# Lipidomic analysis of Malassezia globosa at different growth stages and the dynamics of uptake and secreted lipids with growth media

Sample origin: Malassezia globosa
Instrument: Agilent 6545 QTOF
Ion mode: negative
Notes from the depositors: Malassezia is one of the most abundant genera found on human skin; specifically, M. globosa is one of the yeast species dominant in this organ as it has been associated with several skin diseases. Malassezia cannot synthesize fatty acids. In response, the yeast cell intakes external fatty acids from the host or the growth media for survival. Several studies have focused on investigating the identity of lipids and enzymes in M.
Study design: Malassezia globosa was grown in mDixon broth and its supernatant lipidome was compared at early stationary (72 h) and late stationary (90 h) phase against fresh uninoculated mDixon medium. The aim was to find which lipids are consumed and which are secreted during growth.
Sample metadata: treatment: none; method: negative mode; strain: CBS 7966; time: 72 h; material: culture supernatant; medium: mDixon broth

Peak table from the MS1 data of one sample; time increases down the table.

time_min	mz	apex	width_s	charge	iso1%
22.09	313.218	1.5e3	5	1	33
22.09	567.382	1.1e3	5	-	-
22.09	144.052	1.1e3	8	-	-
22.10	205.053	1.8e3	4	-	-
22.10	755.533	1.3e3	8	-	-
22.10	415.309	2.1e3	8	-	-
22.10	413.310	1.7e3	7	-	-
22.10	454.291	9.4e2	8	-	-
22.11	415.322	1.8e3	4	-	-
22.12	416.325	2.0e3	6	-	-
22.12	305.048	1.0e3	8	-	-
22.12	462.333	1.0e3	3	-	-
22.12	448.316	9.9e2	12	-	-
22.12	134.865	1.1e3	6	-	-
22.13	128.998	1.3e3	18	-	-
22.13	161.005	1.2e3	3	-	-
22.15	443.351	2.2e3	8	-	-
22.18	415.323	1.5e3	3	-	-
22.18	1056.729	1.1e3	3	1	86
22.19	157.013	1.4e3	11	-	-
22.19	1910.449	1.2e3	3	1	62
22.20	104.001	1.3e3	3	-	-
22.20	747.618	1.0e3	11	-	-
22.20	248.960	9.4e2	5	-	-
22.22	207.010	1.0e3	11	-	-
22.23	415.315	1.6e3	6	-	-
22.23	500.309	1.1e3	8	-	-
22.27	157.011	1.2e3	6	-	-
22.30	102.005	1.2e3	3	-	-
22.32	326.189	1.4e3	8	-	-
22.34	501.311	1.1e3	6	1	48
22.34	160.008	9.7e2	4	-	-
22.38	531.318	1.8e3	27	-	-
22.38	297.048	2.0e3	5	-	-
22.38	415.314	1.8e3	5	-	-
22.39	297.153	1.3e3	7	-	-
22.39	559.330	9.4e2	2	-	-
22.39	104.001	1.0e3	9	-	-
22.40	1715.369	1.7e3	4	1	145
22.40	371.066	1.0e3	3	-	-
22.40	223.029	1.9e3	7	-	-
22.41	1601.375	2.2e3	6	1	132
22.41	805.983	9.4e2	4	-	-
22.41	381.233	1.0e3	29	-	-
22.42	566.382	1.1e3	6	-	-
22.42	559.314	1.1e3	7	-	-
22.45	118.997	1.4e3	3	-	-
22.46	513.329	1.2e3	6	-	-
22.47	461.330	1.2e3	8	-	-
22.48	174.007	1.1e3	8	-	-
22.49	517.320	1.8e3	13	-	-
22.49	415.321	1.5e3	8	-	-
22.50	825.630	1.3e3	22	-	-
22.50	490.317	1.1e3	14	1	46
22.50	291.051	1.1e3	2	-	-
22.53	824.633	9.7e2	19	-	-
22.57	157.012	1.1e3	8	-	-
22.57	335.013	9.3e2	9	-	-
22.58	134.865	1.1e3	2	-	-
22.59	255.234	1.0e3	5	-	-
22.60	118.997	1.1e3	7	-	-
22.61	257.937	1.2e3	4	-	-
22.61	164.984	1.0e3	3	-	-
22.61	444.354	9.7e2	10	-	-
22.63	1094.734	1.1e3	3	-	-
22.64	162.007	1.1e3	4	-	-
22.65	1094.234	9.3e2	5	1	75
22.66	1982.469	1.0e3	5	-	-
22.67	527.449	2.2e3	9	-	-
22.67	452.296	2.3e3	7	-	-
22.67	261.004	1.5e3	5	-	-
22.67	414.327	1.2e3	2	-	-
22.67	265.052	1.2e3	8	-	-
22.68	314.080	1.6e3	7	-	-
22.68	1529.355	1.2e3	7	-	-
22.68	430.304	1.1e3	6	-	-
22.68	298.049	1.0e3	7	-	-
22.69	453.291	2.4e3	6	1	47
22.69	1604.373	2.3e3	6	1	75
22.69	500.365	2.2e3	8	-	-
22.69	415.314	1.9e3	17	-	-
22.69	113.003	1.5e3	14	-	-
22.69	431.301	1.5e3	7	-	-
22.69	202.019	1.4e3	3	-	-
22.69	272.985	1.4e3	2	-	-
22.69	260.008	1.4e3	9	-	-
22.69	247.061	1.1e3	6	-	-
22.69	346.179	1.0e3	5	-	-
22.69	202.002	9.9e2	10	-	-
22.69	145.049	2.5e3	8	-	-
22.69	149.009	1.2e3	9	-	-
22.69	225.026	9.9e2	4	-	-
22.69	231.015	9.9e2	8	-	-
22.69	1823.432	9.4e2	4	1	78
22.70	509.318	2.2e3	6	1	41
22.70	1602.374	2.1e3	6	1	122
22.70	275.057	2.1e3	5	-	-
22.70	399.312	1.5e3	8	1	42
22.70	224.028	1.4e3	4	-	-
22.70	165.001	1.2e3	13	-	-
22.70	289.059	1.1e3	7	-	-
22.70	543.443	1.1e3	4	-	-
22.70	305.048	1.1e3	6	-	-
22.70	1530.355	1.0e3	6	1	87
22.70	529.465	2.2e3	5	-	-
22.70	144.052	2.2e3	2	-	-
22.70	191.001	2.2e3	6	-	-
22.70	487.362	1.9e3	12	-	-
22.70	607.461	1.4e3	6	-	-
22.70	713.622	1.3e3	5	1	59
22.70	530.469	1.3e3	4	-	-
22.70	299.201	1.2e3	4	-	-
22.70	190.004	9.9e2	5	-	-
22.70	399.294	9.7e2	7	-	-
22.71	1822.435	1.3e3	4	-	-
22.71	1819.434	1.1e3	4	1	106
22.71	1381.315	9.9e2	5	1	56
22.71	415.307	2.0e3	3	-	-
22.71	371.067	1.9e3	8	-	-
22.71	205.053	1.7e3	9	-	-
22.71	313.219	1.5e3	5	-	-
22.71	1606.373	1.4e3	5	1	51
22.71	1528.357	1.2e3	6	-	-
22.71	369.303	1.2e3	3	-	-
22.71	217.053	9.6e2	4	-	-
22.72	104.021	1.7e3	6	-	-
22.72	1601.374	1.6e3	5	-	-
22.73	186.007	2.3e3	10	-	-
22.73	446.320	2.0e3	11	-	-
22.73	383.319	1.1e3	5	-	-
22.74	232.013	2.1e3	12	-	-
22.74	274.060	1.5e3	7	-	-
22.74	304.052	1.2e3	10	-	-
22.74	114.005	1.6e3	3	-	-
22.74	444.321	1.5e3	9	-	-
22.74	460.334	1.5e3	5	-	-
22.74	264.056	1.2e3	9	-	-
22.74	156.014	1.1e3	6	-	-
22.75	415.314	2.1e3	4	-	-
22.75	429.303	1.5e3	13	-	-
22.75	118.900	1.3e3	3	-	-
22.75	996.882	1.1e3	6	-	-
22.75	413.309	2.0e3	10	-	-
22.75	134.865	1.2e3	8	-	-
22.75	201.056	9.9e2	12	-	-
22.76	995.880	2.0e3	4	-	-
22.76	414.311	1.6e3	10	-	-
22.76	412.313	1.0e3	8	-	-
22.77	294.182	1.0e3	12	-	-
22.77	415.321	2.1e3	8	-	-
22.77	769.622	1.4e3	8	1	62
22.77	721.454	9.7e2	22	-	-
22.78	461.329	1.7e3	4	-	-
22.78	204.017	1.5e3	5	-	-
22.78	529.304	1.0e3	5	-	-
22.79	1033.911	1.2e3	2	-	-
22.79	448.317	1.1e3	9	-	-
22.80	309.174	9.3e2	12	-	-
22.81	157.015	1.3e3	16	-	-
22.81	768.624	9.6e2	7	-	-
22.82	161.005	1.1e3	17	-	-
22.84	185.010	9.5e2	5	-	-
22.84	260.007	1.3e3	3	-	-
22.84	132.868	1.2e3	4	-	-
22.84	542.322	1.0e3	2	-	-
22.85	559.317	1.2e3	5	-	-
22.89	415.308	1.6e3	2	-	-
22.90	490.313	1.2e3	4	-	-
22.90	443.319	1.2e3	2	-	-
22.90	558.317	1.1e3	10	-	-
22.91	118.997	9.9e2	6	-	-
22.91	128.001	1.0e3	3	-	-
22.94	1675.392	1.8e3	5	-	-
22.95	147.009	1.5e3	7	-	-
22.95	371.066	1.6e3	4	1	34
22.95	1789.386	1.5e3	6	1	171
22.95	297.048	1.5e3	4	-	-
22.95	163.003	9.4e2	16	-	-
22.96	157.013	1.4e3	8	-	-
22.96	559.329	1.1e3	4	-	-
22.96	461.331	1.0e3	6	-	-
22.97	559.317	1.1e3	9	-	-
22.99	161.004	9.7e2	9	-	-
22.99	178.999	9.6e2	2	-	-
23.00	487.354	1.9e3	3	-	-
23.01	543.317	1.4e3	27	-	-
23.03	312.173	9.9e2	3	-	-
23.04	501.307	1.4e3	3	-	-
23.05	1028.870	9.4e2	4	-	-
23.05	531.318	1.8e3	27	-	-
23.06	313.079	2.4e3	4	1	32
23.06	248.960	1.1e3	3	-	-
23.07	339.328	1.1e3	3	-	-
23.07	149.007	9.5e2	4	-	-
23.07	165.041	2.3e3	6	-	-
23.07	139.007	1.9e3	4	-	-
23.07	490.319	1.1e3	12	-	-
23.08	573.310	1.0e3	16	-	-
23.09	532.319	1.0e3	14	-	-
23.10	415.308	2.1e3	11	-	-
23.10	415.314	1.6e3	12	-	-
23.10	309.175	1.1e3	12	-	-
23.11	516.324	1.9e3	18	-	-
23.13	163.003	1.1e3	9	-	-
23.14	559.318	1.1e3	4	-	-
23.14	161.004	9.5e2	3	-	-
23.16	513.329	1.1e3	14	-	-
23.16	415.322	1.8e3	11	-	-
23.16	559.329	1.1e3	5	-	-
23.17	326.188	1.2e3	7	-	-
23.17	207.010	1.0e3	27	-	-
23.20	104.001	1.2e3	9	-	-
23.20	102.005	1.2e3	10	-	-
23.20	501.305	1.1e3	4	-	-
23.20	825.630	1.1e3	20	-	-
23.21	559.312	9.5e2	5	-	-
23.23	473.365	9.7e2	8	-	-
23.24	444.322	1.5e3	9	-	-
23.24	414.328	1.1e3	13	-	-
23.24	381.233	1.1e3	8	-	-
23.25	113.003	1.7e3	7	-	-
23.25	232.013	2.0e3	9	-	-
23.25	527.449	1.9e3	10	-	-
23.25	313.181	1.2e3	3	-	-
23.26	115.002	2.3e3	8	-	-
23.26	186.007	2.0e3	8	-	-
23.26	502.364	1.5e3	8	-	-
23.26	265.052	1.6e3	5	-	-
23.26	1176.781	1.6e3	7	-	-
23.26	714.626	1.1e3	7	-	-
23.26	529.320	1.0e3	10	-	-
23.27	144.052	2.2e3	4	-	-
23.27	416.325	2.1e3	11	-	-
23.27	487.364	2.1e3	11	1	34
23.27	764.602	1.3e3	7	-	-
23.27	240.060	1.2e3	7	-	-
23.27	289.059	1.2e3	7	-	-
23.27	242.176	1.0e3	7	-	-
23.27	529.464	2.3e3	5	-	-
23.27	104.021	1.8e3	5	-	-
23.27	129.021	1.6e3	2	-	-
23.27	318.103	1.3e3	2	-	-
23.27	419.324	1.1e3	4	-	-
23.27	557.350	1.1e3	3	-	-
23.28	304.051	2.0e3	5	-	-
23.28	500.365	1.9e3	9	-	-
23.28	319.101	1.6e3	3	-	-
23.28	185.010	1.5e3	2	-	-
23.28	530.468	1.4e3	5	-	-
23.28	260.008	1.3e3	8	-	-
23.28	713.622	1.2e3	7	-	-
23.28	231.015	1.0e3	6	-	-
23.28	160.009	9.9e2	10	-	-
23.28	190.004	9.7e2	4	-	-
23.28	430.305	9.4e2	11	-	-
23.28	275.056	2.0e3	5	-	-
23.28	261.004	1.7e3	8	-	-
23.28	165.001	1.7e3	2	-	-
23.28	305.048	1.5e3	5	-	-
23.28	217.055	1.5e3	5	-	-
23.28	567.382	1.5e3	8	-	-
23.28	1675.392	1.3e3	6	1	130
23.28	173.061	1.3e3	3	-	-
23.28	277.054	1.2e3	4	-	-
23.28	1680.390	1.1e3	6	-	-
23.28	493.342	1.0e3	1	-	-
23.29	203.000	1.6e3	6	-	-
23.29	224.029	1.6e3	4	-	-
23.29	274.060	1.6e3	4	-	-
23.29	132.013	1.5e3	10	-	-
23.29	399.294	1.1e3	8	-	-
23.29	299.202	1.0e3	7	-	-
23.29	104.001	1.0e3	2	-	-
23.29	299.046	1.0e3	7	-	-
23.29	216.055	1.0e3	4	-	-
23.30	134.894	2.1e3	6	-	-
23.30	509.317	1.9e3	9	-	-
23.30	264.056	1.7e3	5	-	-
23.30	114.006	1.6e3	9	-	-
23.30	556.352	9.8e2	4	-	-
23.30	203.016	1.3e3	13	-	-
23.30	454.292	1.2e3	9	-	-
23.30	172.064	9.4e2	7	-	-
23.31	415.309	2.2e3	5	-	-
23.31	157.013	1.6e3	9	-	-
23.31	201.056	1.5e3	8	-	-
23.31	313.218	1.5e3	6	-	-
23.31	1679.391	1.6e3	7	-	-
23.31	220.052	1.4e3	3	-	-
23.31	412.313	1.3e3	10	-	-
23.32	205.053	2.3e3	8	-	-
23.32	413.309	2.1e3	11	-	-
23.32	607.460	1.8e3	5	-	-
23.32	156.014	1.0e3	12	-	-
23.32	371.067	1.7e3	7	-	-
23.32	202.002	1.2e3	7	-	-
23.32	247.062	9.4e2	10	-	-
23.33	399.312	1.6e3	12	-	-
23.33	429.304	1.5e3	13	-	-
23.33	272.984	1.4e3	2	-	-
23.34	429.302	1.2e3	5	-	-
23.34	528.453	9.8e2	7	-	-
23.35	431.301	1.6e3	4	-	-
23.35	414.311	1.5e3	11	-	-
23.35	475.314	9.8e2	11	-	-
23.36	415.320	2.1e3	7	-	-
23.36	457.324	1.0e3	2	-	-
23.36	769.621	1.3e3	6	-	-
23.37	461.329	1.9e3	11	-	-
23.40	471.335	1.2e3	8	-	-
23.41	415.308	1.7e3	3	-	-
23.41	443.319	9.4e2	4	-	-
23.42	112.007	1.6e3	2	-	-
23.43	381.233	1.4e3	9	-	-
23.45	1863.405	1.4e3	5	1	156
23.46	487.357	1.5e3	2	-	-
23.46	157.014	9.8e2	6	-	-
23.48	559.312	1.1e3	16	-	-
23.49	248.961	1.1e3	6	-	-
23.49	297.154	1.0e3	10	-	-
23.50	490.318	1.0e3	32	-	-
23.51	189.022	9.3e2	7	-	-
23.52	500.309	1.0e3	5	-	-
23.53	339.328	9.8e2	30	-	-
23.55	542.321	1.1e3	10	-	-
23.55	118.997	9.8e2	20	-	-
23.56	207.010	1.5e3	3	-	-
23.57	487.352	2.1e3	3	-	-
23.57	572.313	1.2e3	8	-	-
23.58	415.307	1.6e3	2	-	-
23.59	143.901	1.8e3	14	-	-
23.59	203.016	1.4e3	3	-	-
23.60	559.324	9.3e2	7	-	-
23.61	415.314	2.0e3	14	-	-
23.62	530.320	1.6e3	14	-	-
23.62	429.306	1.3e3	4	-	-
23.63	755.626	2.3e3	16	-	-
23.63	326.189	1.3e3	12	-	-
23.63	104.001	1.2e3	3	-	-
23.65	559.317	1.2e3	6	-	-
23.66	190.019	1.6e3	5	-	-
23.67	415.321	1.9e3	1	-	-
23.68	415.307	1.7e3	1	-	-
23.68	756.628	1.4e3	10	-	-
23.68	558.313	1.1e3	3	-	-
23.71	415.314	1.6e3	2	-	-
23.71	501.308	1.3e3	18	-	-
23.72	531.318	1.9e3	18	-	-
23.72	265.149	1.4e3	14	-	-
23.72	557.370	9.4e2	20	-	-
23.73	248.961	1.2e3	6	-	-
23.73	532.319	1.1e3	18	-	-
23.73	573.309	1.0e3	3	-	-
23.73	297.154	9.8e2	12	-	-
23.74	516.324	1.6e3	17	-	-
23.74	559.323	1.0e3	3	-	-
23.77	769.622	1.3e3	3	1	38
23.77	463.328	1.2e3	2	-	-
23.77	415.316	2.2e3	3	-	-
23.77	461.330	1.9e3	4	-	-
23.77	129.021	1.2e3	19	-	-
23.78	133.010	2.1e3	8	-	-
23.78	510.320	1.0e3	9	-	-
23.79	500.366	2.1e3	10	-	-
23.79	607.460	1.7e3	5	-	-
23.79	216.055	1.1e3	3	-	-
23.79	232.013	2.1e3	8	-	-
23.79	175.004	1.7e3	11	-	-
23.79	114.005	1.5e3	5	-	-
23.79	261.005	1.4e3	12	-	-
23.79	172.064	1.2e3	7	-	-
23.79	173.061	1.2e3	3	-	-
23.79	260.008	1.1e3	13	-	-
23.80	509.318	2.0e3	10	-	-
23.80	764.603	1.8e3	8	1	43
23.80	104.021	1.8e3	8	-	-
23.80	431.301	1.5e3	7	-	-
23.80	276.058	1.2e3	6	-	-
23.80	1749.410	1.1e3	6	-	-
23.80	231.015	9.9e2	6	-	-
23.81	1751.411	1.9e3	7	1	89
23.81	264.056	1.8e3	3	-	-
23.81	149.010	1.8e3	7	-	-
23.81	190.004	1.5e3	5	-	-
23.81	225.026	1.4e3	7	-	-
23.81	200.059	1.2e3	7	-	-
23.81	305.104	1.1e3	3	-	-
23.81	204.056	1.0e3	10	-	-
23.81	529.319	9.9e2	6	-	-
23.81	242.177	9.3e2	5	-	-
23.81	314.080	1.9e3	4	-	-
23.81	318.104	1.7e3	4	-	-
23.81	1176.783	1.7e3	5	-	-
23.81	191.016	1.7e3	5	-	-
23.81	274.060	1.3e3	5	-	-
23.81	190.019	1.3e3	8	-	-
23.81	221.155	1.1e3	9	-	-
23.81	315.077	1.1e3	5	-	-
23.81	263.058	9.9e2	4	-	-
23.81	1676.392	9.6e2	7	1	109
